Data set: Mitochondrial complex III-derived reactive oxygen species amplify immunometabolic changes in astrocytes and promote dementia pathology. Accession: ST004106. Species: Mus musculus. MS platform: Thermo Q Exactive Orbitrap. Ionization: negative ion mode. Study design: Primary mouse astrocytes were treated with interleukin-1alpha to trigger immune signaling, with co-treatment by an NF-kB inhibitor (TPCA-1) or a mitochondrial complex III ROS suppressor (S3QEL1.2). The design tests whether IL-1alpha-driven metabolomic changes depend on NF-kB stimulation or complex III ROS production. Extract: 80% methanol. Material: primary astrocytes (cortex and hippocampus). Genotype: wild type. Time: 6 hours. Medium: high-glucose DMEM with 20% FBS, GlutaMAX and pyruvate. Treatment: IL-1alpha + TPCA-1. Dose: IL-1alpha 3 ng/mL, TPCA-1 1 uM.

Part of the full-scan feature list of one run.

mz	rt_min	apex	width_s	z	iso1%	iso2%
155.002	7.71	6.3e5	18	-	-	-
148.044	7.75	9.3e6	11	1	5	5
290.055	7.75	7.1e5	15	-	-	-
230.046	7.78	6.8e5	19	1	8	-
160.061	7.80	4.8e5	13	1	7	-
243.062	7.88	1.0e6	14	1	10	-
89.024	7.98	1.0e8	10	1	4	1
231.036	8.01	1.5e6	20	1	13	15
171.027	8.01	8.1e5	16	1	6	-
261.046	8.01	7.0e5	13	1	14	15
187.042	8.03	1.4e7	14	1	7	1
186.045	8.03	3.5e6	14	1	7	27
89.027	8.05	7.9e5	10	1	9	93
89.022	8.05	5.7e5	15	-	-	-
171.015	8.05	5.2e5	20	1	7	17
116.072	8.07	6.3e5	5	-	-	-
89.024	8.09	1.1e8	9	1	0	-
155.002	8.17	6.9e5	25	-	-	-
89.024	8.19	5.3e7	7	-	-	-
89.024	8.26	3.0e7	5	-	-	-
198.075	8.26	6.6e5	17	1	9	-
116.072	8.28	3.2e7	7	1	0	-
124.040	8.28	4.4e5	5	-	-	-
117.075	8.30	1.8e6	14	1	2	-
258.083	8.30	1.0e6	15	1	15	14
114.056	8.38	3.1e6	14	1	6	-
151.061	8.46	1.1e6	11	1	6	-
128.035	8.48	1.0e7	18	1	6	1
146.966	8.48	2.2e6	23	-	-	-
213.013	8.50	6.4e5	14	1	6	-
210.038	8.57	4.9e5	18	-	-	-
151.026	8.61	4.2e6	18	1	6	-
343.037	8.61	6.0e5	64	1	34	26
155.002	8.67	7.1e5	30	-	-	-
187.010	8.71	4.4e5	33	1	10	17
187.072	8.80	6.2e5	16	1	8	-
143.035	8.82	6.3e5	7	-	-	-
89.024	8.86	7.4e6	7	-	-	-
155.002	8.86	7.7e5	16	-	-	-
124.040	8.86	4.5e5	39	-	-	-
367.105	8.92	1.3e7	13	1	14	3
201.025	8.92	1.2e7	207	1	10	14
222.134	8.92	5.3e6	8	1	10	1
343.187	8.92	1.2e6	8	1	17	-
130.087	8.92	1.2e6	7	-	-	-
281.107	8.92	7.3e5	7	1	11	-
146.046	8.94	5.3e6	10	1	6	1
366.108	8.94	3.3e6	13	-	-	-
360.130	8.94	2.4e6	11	1	16	3
113.024	8.94	1.8e6	17	1	6	-
161.045	8.94	1.4e6	12	1	7	8
326.109	8.94	1.3e6	10	1	14	3
143.035	8.94	1.1e6	7	1	7	-
262.069	8.94	9.0e5	17	1	13	-
112.999	8.94	6.5e5	42	-	-	-
131.035	8.94	5.1e5	21	-	-	-
180.066	8.96	1.7e7	16	-	-	-
179.056	8.96	7.6e6	17	1	8	1
71.014	8.96	7.5e5	17	1	4	-
322.078	8.98	6.0e5	22	-	-	-
321.067	8.98	5.1e5	22	1	17	14
215.033	9.00	1.1e7	22	1	7	33
89.024	9.00	7.0e6	22	-	-	-
242.051	9.00	2.8e6	22	1	8	2
126.905	9.06	8.0e5	15	-	-	-
124.991	9.10	1.0e6	16	1	3	5
189.040	9.12	1.3e6	17	1	9	-
157.036	9.31	5.1e6	19	1	4	1
371.136	9.33	1.4e6	11	1	13	2
323.083	9.33	4.6e5	15	1	18	13
181.072	9.35	1.9e7	15	1	6	1
217.048	9.35	4.7e6	15	1	7	33
244.067	9.35	1.1e6	15	1	7	2
155.002	9.55	1.0e6	36	-	-	-
89.024	9.57	6.2e6	8	-	-	-
369.120	9.59	7.3e5	15	1	16	-
181.029	9.59	5.6e5	12	-	-	-
283.028	9.61	1.4e6	120	-	-	-
141.017	9.63	6.3e6	222	1	4	1
89.024	9.65	1.3e7	6	-	-	-
321.067	9.65	7.6e5	15	1	20	14
116.928	9.65	6.2e5	34	-	-	-
261.046	9.65	5.0e5	13	1	15	14
113.024	9.67	6.4e6	7	-	-	-
71.014	9.67	2.5e6	7	-	-	-
105.019	9.71	1.2e6	6	1	4	-
128.010	9.71	1.2e6	10	-	-	-
242.051	9.73	6.1e6	44	1	8	-
398.119	9.73	1.1e6	19	1	14	-
149.045	9.75	2.3e6	15	1	6	-
139.984	9.75	8.6e5	7	-	-	-
458.128	9.75	7.5e5	15	1	26	16
128.010	9.79	1.2e6	13	1	5	-
436.158	9.79	5.3e5	16	-	-	-
89.024	9.81	1.9e7	16	-	-	-
71.014	9.81	3.7e6	8	-	-	-
359.119	9.81	1.3e6	19	1	13	-
496.179	9.81	6.6e5	18	1	21	-
112.999	9.81	6.6e5	58	-	-	-
114.028	9.81	6.2e5	15	-	-	-
115.040	9.81	5.4e5	274	-	-	-
753.282	9.81	5.3e5	13	1	27	-
316.116	9.85	4.2e7	14	1	11	2
242.079	9.85	9.6e6	14	1	8	1
573.219	9.85	1.2e6	13	1	21	6
302.101	9.85	8.3e5	12	1	12	-
212.023	9.85	6.6e5	11	1	5	-
310.114	9.87	1.2e7	12	1	12	2
130.051	9.87	5.8e6	13	1	5	-
292.072	9.87	9.2e5	15	1	7	31
117.019	9.87	5.2e5	9	-	-	-
310.125	9.89	7.6e6	12	1	11	2
139.984	9.89	1.6e6	14	-	-	-
189.088	9.89	7.0e5	11	1	9	-
130.062	9.91	4.9e6	13	1	5	1
131.046	9.91	9.3e5	11	-	-	-
311.109	9.91	5.6e5	11	-	-	-
387.164	9.92	1.9e6	13	1	16	3
124.040	9.92	6.0e5	60	-	-	-
212.065	9.94	4.6e5	16	-	-	-
367.104	9.96	1.9e7	38	1	14	3
136.033	9.96	1.4e6	6	-	-	-
155.002	9.96	1.3e6	35	-	-	-
132.030	9.96	5.4e5	13	-	-	-
366.108	9.98	5.0e6	38	-	-	-
89.024	10.00	1.7e7	7	-	-	-
375.153	10.00	9.2e5	11	1	18	-
75.009	10.00	4.9e5	42	-	-	-
88.040	10.02	1.0e7	12	-	-	-
298.131	10.02	5.6e5	16	-	-	-
411.164	10.02	4.9e5	11	1	15	-
271.102	10.02	4.5e5	9	-	-	-
135.030	10.04	4.4e7	13	1	5	1
315.093	10.04	1.8e6	13	-	-	-
307.113	10.04	4.8e5	9	-	-	-
298.114	10.06	7.1e7	16	1	12	2
323.079	10.06	1.4e6	12	1	12	-
130.087	10.06	9.2e5	40	-	-	-
295.102	10.06	5.7e5	12	-	-	-
118.051	10.08	1.1e8	15	1	0	1
119.054	10.08	5.3e6	15	1	2	-
167.021	10.08	1.2e6	4	-	-	-
72.009	10.08	1.2e6	14	-	-	-
306.100	10.08	8.7e5	15	1	14	-
154.062	10.10	9.7e7	15	1	7	-
334.125	10.10	1.1e7	16	1	13	2
74.025	10.10	1.8e6	14	-	-	-
287.052	10.10	1.1e6	12	1	10	-
85.029	10.10	1.1e6	36	-	-	-
155.059	10.10	1.0e6	14	-	-	-
331.113	10.10	7.4e5	12	1	14	-
298.096	10.10	4.7e5	16	-	-	-
179.056	10.12	5.5e7	38	1	7	1
378.151	10.12	2.5e7	11	1	14	2
88.040	10.12	2.0e7	9	1	3	1
113.024	10.12	1.1e7	34	1	6	-
161.045	10.12	8.9e6	38	1	7	-
101.024	10.12	7.5e6	39	1	5	-
71.014	10.12	4.2e6	21	1	4	-
268.103	10.12	3.4e6	12	1	10	-
149.045	10.12	2.2e6	23	-	-	-
125.024	10.12	9.7e5	29	-	-	-
236.065	10.12	8.7e5	14	1	16	-
118.047	10.12	8.3e5	12	-	-	-
191.067	10.12	4.4e5	9	-	-	-
89.024	10.14	2.1e7	12	1	3	-
119.035	10.14	1.2e7	41	1	5	1
239.077	10.14	8.5e6	38	1	9	2
143.035	10.14	7.0e6	36	1	6	-
131.035	10.14	3.0e6	38	1	8	-
547.168	10.14	2.2e6	25	1	25	-
200.054	10.14	1.4e6	16	1	9	-
95.014	10.14	6.1e5	36	1	7	-
319.099	10.14	5.8e5	14	1	21	-
260.062	10.14	4.4e5	20	-	-	-
245.043	10.16	8.2e6	11	1	7	2
277.033	10.16	9.5e5	19	1	10	-
460.154	10.16	5.8e5	12	-	-	-
221.066	10.18	2.1e6	35	1	12	-
87.009	10.18	1.8e6	26	-	-	-
546.171	10.18	5.9e5	21	-	-	-
194.049	10.20	8.6e5	11	-	-	-
116.928	10.20	6.8e5	19	-	-	-
124.007	10.22	2.8e6	4	-	-	-
144.030	10.22	5.1e5	13	-	-	-
288.075	10.24	2.2e7	9	1	9	4
108.012	10.24	1.4e7	9	1	2	3
165.040	10.24	2.6e6	12	1	6	-
124.040	10.24	7.1e5	27	-	-	-
285.063	10.24	4.6e5	9	-	-	-
161.056	10.24	4.3e5	11	-	-	-
167.021	10.26	1.6e7	14	1	6	1
190.015	10.26	1.1e6	8	-	-	-
239.014	10.28	6.2e5	7	-	-	-
304.070	10.30	2.4e6	6	1	9	5
335.049	10.30	1.2e6	8	1	16	-
255.009	10.30	6.9e5	5	-	-	-
155.002	10.32	1.7e6	13	-	-	-
325.125	10.32	1.2e6	7	1	11	-
292.035	10.34	3.1e6	6	-	-	-
271.004	10.36	2.9e6	19	-	-	-
405.118	10.36	5.7e5	5	-	-	-
215.033	10.38	2.3e8	6	1	7	33
181.966	10.38	1.8e6	22	-	-	-
183.963	10.38	5.6e5	21	-	-	-
217.018	10.38	4.9e5	6	-	-	-
347.074	10.38	4.9e5	9	1	9	29
280.103	10.40	7.6e6	14	1	10	2
319.006	10.40	2.0e6	6	-	-	-
250.093	10.40	1.5e6	12	1	14	-
92.928	10.40	1.2e6	4	-	-	-
378.097	10.40	8.8e5	11	1	27	-
79.957	10.40	8.0e5	5	-	-	-
321.003	10.40	7.0e5	5	-	-	-
283.029	10.40	6.3e5	8	-	-	-
318.009	10.40	4.9e5	7	-	-	-
127.051	10.43	1.3e7	6	-	-	-
140.976	10.43	1.0e6	19	-	-	-
142.973	10.43	1.0e6	20	-	-	-
195.976	10.43	7.1e5	20	-	-	-
87.972	10.43	6.0e5	19	-	-	-
193.979	10.43	5.2e5	21	-	-	-
133.887	10.43	5.0e5	28	-	-	-
145.062	10.45	5.3e8	6	-	-	-
197.022	10.45	7.0e5	21	-	-	-
152.936	10.45	6.5e5	35	-	-	-
154.933	10.45	5.2e5	36	-	-	-
124.007	10.47	2.3e8	12	1	0	4
249.022	10.47	6.0e6	14	1	4	10
125.007	10.47	1.9e6	12	-	-	-
112.999	10.47	1.3e6	48	-	-	-
79.957	10.47	1.2e6	8	-	-	-
160.061	10.47	1.0e6	14	-	-	-
125.004	10.47	9.0e5	12	-	-	-
112.985	10.47	4.7e5	21	-	-	-
288.120	10.49	1.3e7	13	1	12	1
176.056	10.49	7.3e6	15	1	7	-
125.010	10.49	5.3e6	12	-	-	-
118.051	10.49	4.6e6	12	-	-	-
145.068	10.49	3.5e6	13	-	-	-
125.035	10.49	1.7e6	13	1	8	-
72.943	10.49	1.6e6	18	-	-	-
94.990	10.49	1.1e6	28	-	-	-
158.046	10.49	1.1e6	14	-	-	-
145.015	10.49	1.0e6	13	-	-	-
145.106	10.49	8.5e5	10	-	-	-
87.009	10.49	7.8e5	104	-	-	-
145.073	10.49	6.9e5	13	-	-	-
290.088	10.49	6.2e5	14	-	-	-
101.072	10.49	6.0e5	13	-	-	-
331.071	10.49	5.0e5	13	-	-	-
146.065	10.51	3.7e7	13	1	2	1
127.051	10.51	2.1e7	9	1	6	-
181.038	10.51	1.5e7	13	1	6	37
146.059	10.51	4.8e6	13	1	8	6
145.056	10.51	4.5e6	12	-	-	-
145.057	10.51	4.4e6	12	-	-	-
147.066	10.51	3.9e6	13	1	7	-
145.069	10.51	1.7e6	11	-	-	-
145.053	10.51	1.2e6	15	-	-	-
109.041	10.51	1.0e6	8	-	-	-
70.946	10.51	1.0e6	20	-	-	-
344.075	10.51	8.2e5	11	1	16	43
129.039	10.51	7.0e5	25	-	-	-
199.001	10.51	6.4e5	13	-	-	-
96.987	10.51	4.9e5	29	-	-	-
234.931	10.51	4.7e5	31	-	-	-
145.066	10.53	2.9e6	12	-	-	-
275.054	10.53	1.1e6	12	1	9	-
145.109	10.53	9.1e5	11	-	-	-
145.051	10.53	6.2e5	16	-	-	-
254.938	10.53	6.0e5	29	-	-	-
396.005	10.53	5.6e5	10	-	-	-
308.098	10.55	2.1e7	12	1	13	2
238.984	10.55	2.2e6	16	-	-	-
240.981	10.55	1.8e6	16	1	9	32
145.071	10.55	1.1e6	11	-	-	-
80.917	10.55	9.6e5	5	-	-	-
252.941	10.57	1.5e6	31	-	-	-
78.919	10.61	1.8e6	7	-	-	-
198.954	10.61	1.7e6	29	-	-	-
94.925	10.61	1.4e6	16	-	-	-
258.920	10.61	6.6e5	28	-	-	-
224.988	10.61	6.2e5	9	-	-	-
276.931	10.61	4.8e5	28	-	-	-
130.889	10.63	1.4e7	28	1	12	40
128.892	10.63	1.2e7	28	1	13	1
80.917	10.63	2.0e6	9	-	-	-
226.986	10.63	6.3e5	9	-	-	-
134.884	10.67	9.2e5	28	-	-	-
78.919	10.71	1.6e6	15	-	-	-
176.981	10.73	5.1e5	54	-	-	-
330.918	10.77	1.9e6	29	1	25	41
329.922	10.77	4.6e5	31	-	-	-
131.046	10.79	5.7e6	12	1	5	-
94.925	10.79	2.3e6	17	-	-	-
698.078	10.79	1.4e6	13	1	27	36
540.053	10.79	9.8e5	12	1	16	5
576.030	10.79	6.5e5	12	1	23	37
192.889	10.79	5.0e5	14	1	11	-
113.036	10.79	4.9e5	11	-	-	-
190.892	10.79	4.9e5	18	-	-	-
264.108	10.79	4.4e5	13	-	-	-
104.035	10.81	2.2e7	4	-	-	-
154.062	10.81	9.4e6	5	-	-	-
92.928	10.81	3.3e6	22	-	-	-
312.908	10.81	1.1e6	33	1	30	49
117.019	10.81	7.5e5	75	-	-	-
162.842	10.81	5.8e5	31	-	-	-
164.839	10.81	5.1e5	32	-	-	-
195.051	10.83	1.7e7	14	1	7	1
225.099	10.83	4.6e6	12	1	10	-
161.057	10.83	2.9e6	8	1	5	-
132.946	10.83	2.1e6	15	-	-	-
174.947	10.83	1.4e6	13	-	-	-
307.971	10.83	8.6e5	9	1	14	79
134.943	10.83	8.2e5	14	-	-	-
116.046	10.83	5.2e5	9	-	-	-
118.051	10.85	5.5e6	12	-	-	-
165.040	10.85	3.7e6	7	1	6	-
318.076	10.85	1.3e6	11	1	12	-
136.891	10.85	7.7e5	27	-	-	-
299.024	10.85	5.3e5	12	-	-	-
217.048	10.85	4.6e5	9	-	-	-
214.048	10.87	3.0e7	11	1	6	1
307.114	10.87	2.1e7	11	1	12	2
82.954	10.87	2.8e6	9	-	-	-
343.091	10.87	2.5e6	11	1	13	33
134.894	10.87	2.3e6	17	-	-	-
187.072	10.87	1.7e6	11	1	8	5
286.912	10.87	6.7e5	13	-	-	-
104.031	10.87	6.1e5	6	-	-	-
208.934	10.89	1.5e7	12	-	-	-
210.931	10.89	5.8e6	12	-	-	-
272.007	10.89	1.7e6	11	-	-	-
282.065	10.89	1.7e6	13	1	10	5
209.934	10.89	1.6e6	11	1	9	31
318.041	10.89	1.4e6	12	1	12	34
84.951	10.89	1.0e6	19	-	-	-
104.032	10.89	8.5e5	9	-	-	-
98.949	10.89	6.6e5	21	-	-	-
429.104	10.89	5.9e5	9	1	11	-
148.061	10.89	5.3e5	11	-	-	-
98.967	10.91	4.1e6	11	-	-	-
74.025	10.91	3.6e6	12	1	3	-
160.061	10.91	2.5e6	7	1	7	-
140.012	10.91	2.2e6	7	-	-	-
172.958	10.91	5.9e5	36	-	-	-
274.004	10.91	5.6e5	11	-	-	-
104.035	10.93	1.3e8	11	1	3	1
96.970	10.93	1.3e7	13	-	-	-
377.085	10.93	3.1e6	13	1	14	32
72.009	10.93	1.7e6	7	-	-	-
305.045	10.93	8.8e5	15	-	-	-
155.001	10.93	7.2e5	17	-	-	-
142.009	10.93	7.2e5	9	-	-	-
197.958	10.93	6.9e5	20	1	12	78
451.086	10.93	4.7e5	9	-	-	-
105.032	10.93	4.6e5	9	-	-	-
270.065	10.94	1.8e6	9	1	9	-
161.994	10.94	7.2e5	10	-	-	-
376.101	10.94	6.3e5	13	1	12	-
96.970	10.96	8.1e6	5	-	-	-
134.895	10.96	2.0e6	6	-	-	-
236.077	10.98	3.7e6	11	1	8	-
217.063	10.98	2.0e6	8	1	7	-
116.035	10.98	1.0e6	13	1	5	-
272.054	10.98	8.0e5	12	-	-	-
216.067	10.98	5.2e5	8	-	-	-
130.957	11.00	9.7e5	15	-	-	-
155.001	11.00	9.7e5	5	-	-	-
174.088	11.02	7.0e6	12	1	6	1
131.082	11.02	2.1e6	12	1	6	-
210.065	11.02	1.1e6	11	1	8	37
88.004	11.04	7.1e5	46	-	-	-
89.024	11.06	2.3e6	125	-	-	-
124.040	11.06	7.7e5	21	-	-	-
122.025	11.06	4.7e5	84	-	-	-
249.055	11.08	7.0e5	13	1	9	-
168.043	11.10	1.4e7	7	1	4	-
218.035	11.10	7.0e6	12	1	6	33
266.088	11.10	2.6e6	15	1	10	2
155.002	11.10	1.1e6	6	-	-	-
274.104	11.12	7.5e5	11	1	11	-
401.101	11.12	4.7e5	11	1	12	33
134.895	11.14	1.1e6	5	-	-	-
242.080	11.16	1.7e7	13	1	8	1
489.142	11.18	9.0e5	13	1	17	-
124.040	11.18	7.8e5	8	-	-	-
101.024	11.18	4.8e5	42	-	-	-
127.015	11.18	4.7e5	177	-	-	-
130.087	11.20	5.0e5	40	-	-	-
154.027	11.20	4.4e5	13	-	-	-
306.076	11.24	1.0e8	18	1	11	4
796.226	11.24	5.8e5	11	1	32	12
390.038	11.26	9.4e5	13	1	14	41
112.999	11.26	7.3e5	11	1	8	-
88.004	11.26	6.8e5	108	-	-	-
272.089	11.26	5.5e5	18	-	-	-
613.160	11.28	1.8e6	12	1	26	10
